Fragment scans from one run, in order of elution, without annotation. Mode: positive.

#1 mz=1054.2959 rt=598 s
>25%	355.069	429.088	503.106	1054.289
5-25%	221.084	281.051	295.103	299.061	341.017	369.121	415.036	577.124	1037.264
<5%	1050.906

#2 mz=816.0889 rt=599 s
>25%	184.075
5-25%	185.076	516.512

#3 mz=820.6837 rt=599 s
>25%	520.442	521.450	522.458	523.461	546.457	547.466	548.474	549.478	574.489	575.493	577.508	603.524	803.697
5-25%	576.504

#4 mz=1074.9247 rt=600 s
>25%	1056.910	1074.919
5-25%	630.614
<5%	264.268	427.302	612.603	632.635	648.630

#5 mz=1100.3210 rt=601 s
>25%	1081.916	1100.314
5-25%	633.634
<5%	59.063	264.269	394.402	630.612	1056.897	1074.939	1082.917	1082.944	1082.979

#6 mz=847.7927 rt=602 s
>25%	547.465	548.473	549.477	550.481	551.492	573.480	574.487	575.493	576.498	601.509	602.514	830.720
5-25%	552.496	600.505

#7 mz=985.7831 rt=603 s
>25%	925.680
5-25%	195.034	196.044	573.494	851.701	870.755	900.719	903.734	917.619	917.654	925.600	925.736	926.694
<5%	623.509

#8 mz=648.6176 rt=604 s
>25%	264.269	630.613
5-25%	252.264	252.272	282.281	618.621	630.644
<5%	247.239

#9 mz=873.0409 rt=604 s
>25%	573.483	574.489	575.492	576.505	577.508	599.498	600.505	601.508	855.730
5-25%	572.474	598.490	602.521	603.524	837.721

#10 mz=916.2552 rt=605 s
>25%	597.481	599.497	601.513	879.725	916.260
5-25%	337.274	355.070	371.103	600.526	601.098	603.528	604.537	617.512	861.716

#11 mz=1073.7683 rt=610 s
>25%	195.036	1073.771
5-25%	116.968
<5%	826.682

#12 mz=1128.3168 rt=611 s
>25%	355.070	429.088	1128.307
5-25%	221.085	281.051	341.018	503.106	1111.283
<5%	295.103	299.062	369.121	415.035	577.124	651.141

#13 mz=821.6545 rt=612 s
>25%	523.471	524.474	547.471	548.474	549.486	550.489	575.502	576.505
5-25%	521.455	522.459	578.520	604.536	804.712
<5%	577.517

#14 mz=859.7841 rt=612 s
>25%	560.471	561.487	562.489	564.504	574.487	576.504	585.487	586.491	588.506	600.506	601.513	602.519	842.729
5-25%	563.504

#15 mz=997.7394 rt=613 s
>25%	195.036	997.737
5-25%	116.968
<5%	652.541	851.685

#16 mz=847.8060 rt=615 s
>25%	547.469	548.473	549.484	550.487	573.485	574.488	575.500	576.502	602.520	830.727
5-25%	552.505	578.519	601.517	812.716

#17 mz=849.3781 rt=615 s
>25%	549.481	550.489	551.493	574.488	575.494	576.503	577.508
5-25%	547.470	548.474	573.485	578.511	602.520	603.525	831.732

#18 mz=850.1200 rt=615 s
>25%	549.479	550.486	551.492	552.496	574.488	575.492	576.499	577.508	578.511
5-25%	548.471	573.484	603.523	604.526	832.735

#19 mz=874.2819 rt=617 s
>25%	574.489	575.501	576.504	599.501	600.505	602.520	856.744
5-25%	573.486	577.513	578.520	601.517
<5%	263.237	838.733	870.958

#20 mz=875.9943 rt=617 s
>25%	575.495	576.503	577.509	578.512	600.505	601.509	602.514	603.524	604.527	858.751
5-25%	574.489	579.523	580.527	840.740

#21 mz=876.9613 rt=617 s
>25%	575.491	576.500	577.507	578.512	579.515	601.509	602.513	603.518	859.752
5-25%	574.487	580.526	600.506	604.528	605.531

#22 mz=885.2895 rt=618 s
>25%	551.501	563.502	611.503	867.745	878.727
5-25%	564.512	575.482	575.506	576.504	585.486	587.503	601.498	612.881	885.290

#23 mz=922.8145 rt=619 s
>25%	575.502	577.518	601.516	603.533	623.502	649.517	905.755
5-25%	311.238	339.290	599.501	625.517
<5%	313.271	621.487	919.827

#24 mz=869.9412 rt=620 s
>25%	561.485	563.501	573.488	575.505	587.501	589.518	601.514
5-25%	265.253	531.492	577.512	599.491	615.530	843.748	860.760

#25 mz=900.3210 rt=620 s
>25%	599.501	600.504	601.516	602.519	882.758
5-25%	603.530	604.535	864.748
<5%	263.237	265.252	339.288	576.504	883.761	896.897

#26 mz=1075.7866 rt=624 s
>25%	195.036	881.751	1075.778
5-25%	244.958	848.772	880.738	881.719	905.769
<5%	549.490	575.513	577.513	853.691	880.713	891.733

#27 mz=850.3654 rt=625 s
>25%	549.487	550.490	552.506	575.502	576.505	577.514	578.520
5-25%	551.500	604.537
<5%	553.509	579.525	603.534	832.745

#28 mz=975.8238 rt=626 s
>25%	975.814
5-25%	144.105	549.475	550.492	575.506	577.519	601.516	630.554	854.723	855.711	879.722	958.791
<5%	577.501	676.524

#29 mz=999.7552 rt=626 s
>25%	195.035	999.767
5-25%	577.513	854.731	921.714	939.718	982.661	982.725
<5%	601.503

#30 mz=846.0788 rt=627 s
>25%	184.075	550.486	661.606
5-25%	575.484	660.571	705.851	828.803

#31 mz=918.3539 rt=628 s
>25%	613.889	918.347
5-25%	612.884	614.895

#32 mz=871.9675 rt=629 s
>25%	184.071	576.496	577.518	600.510	854.717

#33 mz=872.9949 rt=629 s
>25%	573.480	575.502	599.497	601.518
5-25%	184.074	577.514	687.602	687.634	855.730	855.755
<5%	263.237	337.267	504.353	869.973

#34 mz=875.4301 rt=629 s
>25%	575.501	577.516	601.517
5-25%	576.507	578.521	602.522	603.532	857.758
<5%	263.237	265.251	573.485	604.536	858.762

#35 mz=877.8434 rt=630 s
>25%	576.505	577.510	578.515	579.525	580.527	602.521	603.524	604.527
5-25%	575.498	601.516	605.542	606.542	860.766
<5%	264.239

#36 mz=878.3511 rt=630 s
>25%	576.506	577.509	578.513	579.524	580.527	602.517	603.523	604.526
5-25%	575.498	601.523	605.536	606.542	860.766
<5%	874.983

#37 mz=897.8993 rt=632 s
>25%	575.501	589.516	591.534	601.515	603.529
5-25%	265.254	600.505	615.534	617.549	880.739	897.890
<5%	587.616	599.503	894.839

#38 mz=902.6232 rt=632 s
>25%	601.517	602.523	603.528	604.538	605.541
5-25%	599.504	600.506	884.779	885.780
<5%	263.238	265.253	606.554	628.540	867.769

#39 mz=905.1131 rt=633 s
>25%	602.518	603.525	604.529	605.535	606.544	607.547	887.783
5-25%	59.063	601.511
<5%	579.523	580.529	600.507	608.559	869.777

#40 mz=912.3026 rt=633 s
>25%	609.867	912.311
5-25%	606.844	607.850	608.856	608.876	610.873	611.889	612.883	613.889	829.725	908.789
<5%	591.544	611.857

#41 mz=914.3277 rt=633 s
>25%	609.866	610.876	914.326
5-25%	601.520	611.878	612.883	613.888	615.535	617.549
<5%	592.539	608.864	614.902	896.782	897.793

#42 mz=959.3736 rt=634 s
>25%	599.505	601.520	603.537	627.536	629.552	909.789	959.372
5-25%	59.065	293.285	319.266	577.513	625.541	631.559	653.543

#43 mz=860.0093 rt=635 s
>25%	551.501	562.530	577.516	588.542
5-25%	239.238	549.486	560.512	561.515	573.473	579.089	587.540	605.563	842.768	850.787

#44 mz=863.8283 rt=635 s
>25%	563.501	564.505	565.516	566.520	575.501	576.505	578.520	589.517	590.521
5-25%	562.490	577.516	592.536	603.533	604.537

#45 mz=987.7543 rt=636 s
>25%	829.694	829.731	881.763	905.750
5-25%	855.755	881.732	905.814
<5%	829.760	840.533	919.783	921.762

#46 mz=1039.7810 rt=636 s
>25%	195.035	881.753
5-25%	577.523	697.429	855.731	857.745	957.771	986.776
<5%	578.524	625.508	845.672	877.793	889.788	1036.486

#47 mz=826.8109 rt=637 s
>25%	551.501	552.505	553.509
<5%	524.477	581.539

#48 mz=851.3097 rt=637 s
>25%	551.501	577.517
5-25%	549.487	578.523
<5%	239.237	265.253	552.506	579.531	605.549

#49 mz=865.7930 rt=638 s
>25%	865.788
5-25%	59.063	551.501	577.517	578.529
<5%	265.251	549.500	552.502	564.496	565.520	579.534	583.517	605.553	609.544

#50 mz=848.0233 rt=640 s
>25%	550.489	576.502	662.613
5-25%	263.272	548.504	549.516	573.488	574.498	575.494	576.480	576.542	601.497	602.513	830.727

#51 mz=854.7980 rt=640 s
>25%	580.527	854.794
5-25%	552.508	553.509	554.514	555.514	578.520	579.523	581.530
<5%	240.238	550.492	551.504	581.589	582.028

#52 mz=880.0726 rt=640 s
>25%	577.513	578.520	579.524	580.528	604.536	605.540	606.544
5-25%	576.506	581.539	582.541	603.533	862.783
<5%	607.556	608.559

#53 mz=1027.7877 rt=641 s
>25%	195.035	1027.781
5-25%	116.968	881.756	907.776	967.787	1010.730
<5%	577.532	603.527	659.502	907.806	985.789	992.613	1010.773

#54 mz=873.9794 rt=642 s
>25%	184.072	574.490	575.501	576.504	600.503	602.520	688.628	856.750
5-25%	573.485	591.533	599.496	601.524	800.711	800.727

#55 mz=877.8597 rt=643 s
>25%	575.502	576.505	577.516	578.519	579.532	580.536	603.532	604.535
5-25%	606.551	860.775
<5%	263.237	265.253	605.549	874.979

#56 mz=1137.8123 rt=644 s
>25%	253.089	1137.808
5-25%	195.035	355.076	371.100	445.116	869.737	897.765	907.763	943.846
<5%	603.547	909.777	943.827	1119.998

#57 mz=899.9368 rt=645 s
>25%	577.521	589.521	591.533	599.499	600.505	601.518	602.521	603.537	617.549	619.563	882.762
5-25%	575.504	605.549	890.802

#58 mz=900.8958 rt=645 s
>25%	601.518	603.533
5-25%	599.502	883.773
<5%	865.761

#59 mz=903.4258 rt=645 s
>25%	601.518	603.533	605.549
5-25%	602.523	604.540	606.554	885.787
<5%	575.502	629.550

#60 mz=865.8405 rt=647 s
>25%	565.519	566.523	577.519	578.523	591.534	592.538
5-25%	552.507	563.504	564.506	580.540	594.550	606.554
<5%	551.503	605.552

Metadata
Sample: method: positive ion mode; run type: pooled QC
Study: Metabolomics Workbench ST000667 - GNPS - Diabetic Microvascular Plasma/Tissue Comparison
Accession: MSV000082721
